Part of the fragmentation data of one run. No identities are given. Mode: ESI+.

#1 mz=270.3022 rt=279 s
strong (>30%): 186.202 270.302
weak (<5%): 102.100 184.186 187.206

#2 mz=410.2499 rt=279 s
strong (>30%): 137.999 156.010
medium (5-30%): 351.119 369.128 387.139 392.234 405.155

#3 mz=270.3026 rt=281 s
strong (>30%): 186.203 270.302
weak (<5%): 102.099 184.186 187.205

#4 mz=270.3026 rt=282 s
strong (>30%): 186.202 270.302
weak (<5%): 102.100 184.190 187.208

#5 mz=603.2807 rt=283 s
strong (>30%): 287.224 377.257
medium (5-30%): 248.989 269.216 341.042 378.263 379.276 380.281 601.270 603.275

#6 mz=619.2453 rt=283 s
strong (>30%): 477.986 540.005 558.016
medium (5-30%): 331.944 393.964 413.971 415.966 455.983 475.990 619.246

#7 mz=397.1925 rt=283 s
strong (>30%): 397.192
medium (5-30%): 357.137
weak (<5%): 167.002 358.146

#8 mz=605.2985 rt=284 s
strong (>30%): 203.161 269.214 287.225 379.277
medium (5-30%): 189.144 245.214 270.216 288.229 377.257 380.278

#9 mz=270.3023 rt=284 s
strong (>30%): 270.302
medium (5-30%): 186.201 187.206
weak (<5%): 81.040 84.931 97.965 102.100 148.992 157.079 158.911

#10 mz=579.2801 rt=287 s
strong (>30%): 353.257
medium (5-30%): 148.997 230.976 248.989 341.041 351.242 354.260 579.278
weak (<5%): 355.269

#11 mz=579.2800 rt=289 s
strong (>30%): 353.257
medium (5-30%): 230.977 248.989 341.040 354.260 579.280
weak (<5%): 115.011 148.997

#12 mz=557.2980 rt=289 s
strong (>30%): 239.222 313.263
medium (5-30%): 85.071 95.057 109.075 123.091 240.225 257.235 314.268

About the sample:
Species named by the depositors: Rivulariaceae
Mass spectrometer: maXis
Method: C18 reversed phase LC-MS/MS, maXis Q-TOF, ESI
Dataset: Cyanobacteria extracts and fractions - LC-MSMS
